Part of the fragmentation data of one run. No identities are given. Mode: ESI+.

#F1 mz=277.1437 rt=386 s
ms2:
  123.041: 440
  141.026: 140
  147.118: 120
  155.922: 118
  165.053: 213
  184.012: 111
  189.022: 705
  191.030: 111
  195.038: 123
  207.031: 517
  208.036: 176
  209.026: 118
  216.919: 120
  219.078: 126
  220.010: 115
  225.045: 301
  231.057: 183
  235.027: 141
  236.029: 175
  254.036: 113
  254.075: 298
  277.140: 999

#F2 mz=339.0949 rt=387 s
ms2:
  91.052: 90
  111.045: 77
  130.065: 265
  131.070: 78
  146.058: 83
  147.969: 95
  147.986: 87
  154.949: 120
  166.084: 93
  179.079: 80
  179.105: 80
  184.004: 85
  188.069: 310
  189.021: 471
  205.097: 166
  207.033: 999
  225.043: 386
  226.047: 105
  229.154: 92
  243.048: 98
  290.036: 78
  318.015: 81

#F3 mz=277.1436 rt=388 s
ms2:
  109.099: 117
  123.041: 654
  124.045: 206
  125.131: 137
  144.085: 111
  145.035: 108
  151.050: 117
  161.075: 133
  165.051: 358
  177.085: 197
  189.021: 546
  194.937: 113
  201.091: 111
  207.031: 999
  208.036: 197
  213.053: 194
  219.053: 170
  225.000: 133
  225.044: 345
  236.068: 108
  239.108: 124
  256.126: 113

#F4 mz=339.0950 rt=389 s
ms2:
  105.071: 106
  130.062: 124
  144.080: 85
  147.979: 110
  159.091: 181
  160.099: 87
  163.012: 94
  166.083: 132
  170.058: 116
  181.076: 154
  189.021: 577
  199.090: 85
  207.034: 999
  208.032: 174
  209.065: 89
  210.074: 83
  225.042: 425
  226.040: 121
  279.056: 92
  291.148: 86
  337.102: 85
  337.158: 87

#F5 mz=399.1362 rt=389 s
ms2:
  115.958: 215
  131.972: 205
  147.986: 202
  189.019: 309
  193.990: 228
  195.039: 192
  207.031: 296
  212.067: 999
  213.080: 195
  225.041: 319
  227.095: 212
  250.094: 234
  266.127: 462
  267.131: 195
  330.941: 218
  339.086: 293
  357.003: 264
  358.996: 189
  371.960: 215
  376.998: 215
  392.159: 202
  397.244: 225

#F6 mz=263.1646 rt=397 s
ms2:
  103.087: 107
  145.085: 111
  148.078: 112
  155.038: 122
  170.052: 111
  175.151: 129
  195.044: 122
  196.169: 107
  197.969: 112
  207.033: 120
  207.142: 112
  214.073: 109
  224.103: 139
  225.036: 111
  232.131: 163
  241.140: 120
  245.146: 109
  247.192: 114
  257.050: 111
  259.985: 109
  261.134: 120
  263.162: 999

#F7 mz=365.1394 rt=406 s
ms2:
  115.036: 135
  132.052: 126
  133.062: 121
  137.075: 165
  141.067: 126
  167.058: 126
  171.030: 128
  205.073: 144
  207.031: 261
  211.142: 147
  236.108: 131
  238.109: 124
  245.081: 121
  267.073: 128
  286.098: 137
  291.084: 174
  321.007: 128
  330.243: 128
  332.928: 133
  345.053: 126
  345.189: 133
  365.137: 999

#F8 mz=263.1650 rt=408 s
ms2:
  112.115: 73
  116.976: 72
  127.073: 92
  129.055: 95
  130.061: 65
  133.909: 66
  134.104: 97
  161.063: 108
  189.022: 69
  195.038: 150
  200.984: 105
  207.035: 99
  222.179: 132
  223.064: 73
  223.106: 107
  224.130: 77
  239.130: 82
  244.054: 88
  246.020: 90
  257.236: 95
  261.131: 125
  263.161: 999

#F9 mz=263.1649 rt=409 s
ms2:
  109.097: 648
  113.960: 584
  124.051: 690
  163.001: 563
  189.016: 616
  191.038: 680
  195.042: 627
  202.021: 627
  205.090: 776
  205.110: 605
  207.032: 999
  209.143: 584
  216.189: 605
  217.955: 680
  222.034: 573
  222.076: 573
  230.998: 595
  238.945: 690
  241.147: 797
  255.098: 733
  257.063: 573
  261.131: 829

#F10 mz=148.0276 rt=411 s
ms2:
  105.067: 60
  106.003: 157
  109.093: 65
  109.966: 50
  119.079: 79
  120.080: 250
  124.014: 54
  134.097: 524
  135.104: 999

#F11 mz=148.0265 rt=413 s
ms2:
  106.004: 96
  107.072: 104
  110.972: 28
  115.964: 37
  120.080: 198
  121.073: 40
  122.098: 48
  124.015: 130
  130.008: 36
  132.004: 43
  132.079: 43
  134.096: 405
  135.103: 999
  136.105: 48

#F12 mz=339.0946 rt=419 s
ms2:
  125.093: 141
  145.043: 141
  147.976: 156
  163.006: 134
  166.999: 139
  169.099: 185
  184.004: 141
  189.023: 819
  193.167: 165
  207.032: 999
  209.031: 139
  210.088: 141
  216.037: 146
  225.044: 493
  227.044: 141
  227.971: 153
  264.128: 146
  278.083: 170
  317.008: 216
  337.107: 233
  337.227: 158
  339.093: 804

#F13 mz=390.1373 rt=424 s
ms2:
  149.027: 232
  173.019: 260
  181.079: 252
  189.027: 441
  202.084: 999
  204.976: 221
  207.033: 232
  224.071: 674
  269.021: 287
  275.180: 306
  297.991: 217
  317.033: 225
  322.034: 228
  331.941: 267
  337.988: 221
  341.086: 252
  347.874: 209
  348.985: 232
  358.011: 410
  360.006: 221
  369.148: 240
  372.064: 217

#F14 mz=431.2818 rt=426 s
ms2:
  124.073: 584
  149.012: 480
  174.057: 433
  189.026: 716
  197.971: 575
  207.030: 999
  217.162: 547
  222.058: 490
  225.055: 547
  277.121: 584
  281.068: 932
  283.056: 471
  325.056: 678
  331.159: 547
  331.833: 452
  339.095: 990
  350.881: 584
  359.394: 641
  365.266: 603
  381.225: 509
  381.812: 641
  429.230: 509

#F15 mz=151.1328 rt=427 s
ms2:
  91.053: 35
  94.062: 27
  102.045: 28
  103.057: 67
  105.069: 100
  106.069: 26
  107.071: 56
  108.989: 26
  110.007: 25
  110.101: 36
  110.970: 29
  118.076: 29
  120.079: 112
  128.019: 25
  134.097: 312
  135.104: 999
  136.105: 140
  138.021: 29
  142.017: 28
  148.117: 54
  149.114: 27
  151.132: 110

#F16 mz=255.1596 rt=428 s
ms2:
  99.007: 134
  105.069: 335
  107.086: 152
  134.102: 145
  151.111: 134
  167.143: 159
  169.068: 145
  189.023: 136
  190.986: 161
  195.039: 365
  199.096: 150
  207.033: 199
  207.170: 136
  208.039: 136
  213.055: 181
  215.047: 256
  217.996: 138
  231.976: 177
  233.054: 154
  233.087: 145
  234.965: 159
  255.156: 999

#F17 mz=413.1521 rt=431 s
ms2:
  158.948: 62
  161.073: 53
  196.035: 53
  197.129: 73
  202.083: 62
  212.065: 80
  224.072: 88
  225.066: 75
  250.945: 57
  263.985: 70
  266.130: 64
  266.179: 70
  280.097: 58
  335.074: 60
  337.253: 57
  348.109: 70
  355.748: 64
  362.995: 62
  373.066: 54
  387.213: 69
  407.013: 58
  413.146: 999

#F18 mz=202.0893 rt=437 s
ms2:
  101.946: 124
  103.057: 136
  105.070: 233
  115.051: 124
  116.063: 133
  117.057: 124
  128.064: 129
  130.064: 430
  138.060: 138
  140.048: 122
  142.063: 160
  143.072: 836
  144.071: 240
  153.042: 127
  154.066: 124
  156.078: 260
  157.069: 133
  157.087: 151
  160.967: 136
  161.098: 230
  167.073: 124
  202.086: 999

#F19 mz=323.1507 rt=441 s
ms2:
  106.073: 80
  117.073: 71
  124.124: 103
  133.108: 97
  150.896: 87
  173.057: 83
  189.022: 178
  202.083: 78
  207.033: 66
  212.162: 91
  213.986: 66
  234.161: 68
  251.126: 68
  267.265: 80
  298.042: 71
  299.136: 78
  307.108: 71
  309.936: 80
  318.129: 73
  318.168: 93
  321.205: 123
  323.147: 999

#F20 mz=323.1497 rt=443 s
ms2:
  120.052: 567
  132.881: 567
  137.061: 864
  146.995: 621
  159.134: 716
  173.058: 594
  175.032: 648
  189.926: 567
  197.079: 689
  207.036: 661
  207.119: 797
  208.040: 729
  209.060: 675
  228.053: 648
  235.879: 972
  251.137: 770
  266.202: 581
  279.056: 999
  283.261: 729
  297.740: 716
  321.147: 594
  321.193: 864

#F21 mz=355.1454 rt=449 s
ms2:
  121.066: 79
  144.079: 138
  150.100: 72
  165.091: 68
  168.014: 73
  194.945: 73
  212.067: 441
  213.073: 72
  226.046: 67
  248.157: 69
  262.017: 82
  263.026: 77
  281.001: 88
  291.013: 65
  295.194: 77
  296.279: 68
  309.110: 74
  313.027: 95
  327.036: 74
  342.032: 74
  353.174: 67
  355.142: 999

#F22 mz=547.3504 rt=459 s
ms2:
  152.954: 753
  207.035: 999
  223.156: 941
  273.166: 797
  281.061: 681
  287.018: 637
  299.105: 811
  316.877: 652
  331.097: 869
  343.019: 739
  378.352: 623
  393.986: 797
  413.119: 941
  421.224: 767
  437.995: 608
  441.877: 767
  460.967: 623
  484.006: 739
  487.326: 869
  507.099: 623
  519.961: 739
  540.157: 666

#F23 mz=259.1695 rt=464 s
ms2:
  91.054: 54
  103.071: 51
  105.071: 61
  125.084: 65
  144.891: 51
  145.098: 55
  154.068: 50
  156.036: 65
  161.065: 50
  175.038: 77
  175.114: 58
  175.908: 68
  194.972: 66
  207.033: 53
  209.993: 51
  215.979: 50
  219.055: 73
  240.946: 60
  249.004: 52
  255.919: 56
  257.247: 68
  259.166: 999

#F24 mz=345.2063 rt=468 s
ms2:
  109.101: 105
  132.043: 109
  160.087: 116
  188.992: 91
  189.019: 119
  192.021: 103
  194.002: 87
  195.040: 278
  216.928: 89
  226.044: 89
  240.977: 96
  254.009: 93
  267.186: 114
  276.697: 102
  292.057: 139
  293.228: 112
  300.953: 89
  301.205: 100
  307.042: 93
  310.960: 126
  343.223: 160
  345.203: 999

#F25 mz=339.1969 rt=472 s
ms2:
  101.953: 114
  117.920: 157
  162.138: 105
  164.008: 111
  189.021: 395
  198.022: 116
  203.018: 109
  207.030: 485
  209.011: 107
  218.081: 118
  225.047: 118
  229.037: 114
  240.239: 142
  245.119: 105
  279.029: 137
  279.056: 120
  297.002: 122
  303.301: 107
  307.014: 105
  337.109: 279
  337.235: 362
  339.193: 999

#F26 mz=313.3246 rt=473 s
ms2:
  131.004: 118
  142.160: 122
  143.103: 142
  152.947: 138
  157.082: 163
  160.064: 153
  161.012: 105
  172.174: 120
  183.123: 105
  187.027: 120
  192.910: 105
  204.054: 142
  221.048: 101
  249.972: 135
  261.225: 120
  265.128: 110
  270.113: 146
  277.214: 153
  279.229: 103
  306.122: 114
  311.164: 105
  313.320: 999

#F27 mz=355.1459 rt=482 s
ms2:
  109.095: 34
  144.080: 121
  157.079: 37
  166.066: 51
  173.052: 31
  175.056: 40
  184.069: 29
  189.005: 34
  196.097: 34
  203.142: 33
  212.066: 497
  213.071: 82
  245.961: 30
  246.061: 29
  285.170: 29
  304.999: 28
  309.982: 28
  311.958: 34
  322.957: 29
  339.233: 35
  353.316: 35
  355.141: 999

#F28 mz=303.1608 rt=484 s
ms2:
  108.087: 591
  115.036: 520
  123.016: 673
  133.104: 469
  148.119: 846
  149.053: 612
  178.962: 591
  186.097: 632
  201.868: 581
  212.153: 601
  222.951: 571
  227.176: 999
  233.984: 662
  241.159: 653
  242.106: 703
  243.952: 540
  259.177: 489
  264.866: 530
  271.160: 500
  292.976: 622
  301.143: 479
  301.170: 479

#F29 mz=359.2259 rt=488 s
ms2:
  102.050: 40
  107.963: 40
  162.039: 39
  167.071: 40
  189.022: 49
  203.910: 40
  212.269: 42
  257.102: 48
  264.989: 43
  267.132: 41
  292.210: 57
  295.854: 45
  304.967: 44
  308.995: 43
  315.066: 50
  325.070: 46
  336.992: 48
  338.000: 56
  340.018: 47
  341.190: 40
  357.201: 198
  359.224: 999

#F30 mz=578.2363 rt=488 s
ms2:
  132.080: 170
  143.070: 110
  159.102: 90
  160.075: 265
  161.081: 71
  202.087: 999
  203.088: 474
  204.091: 85
  255.106: 77
  288.108: 81
  317.131: 92
  318.131: 93
  329.130: 243
  330.133: 140
  377.148: 414
  388.927: 88
  389.149: 178
  390.158: 118
  391.160: 80
  399.111: 74
  430.143: 70
  446.273: 78

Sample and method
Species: Actinomyces meyeri
Acquired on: maXis
Preparation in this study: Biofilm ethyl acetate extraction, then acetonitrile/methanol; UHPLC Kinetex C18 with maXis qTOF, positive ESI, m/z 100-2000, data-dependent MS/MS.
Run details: material: biofilm extract
Project: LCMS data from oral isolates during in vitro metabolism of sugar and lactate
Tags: oral bacteria
Accession: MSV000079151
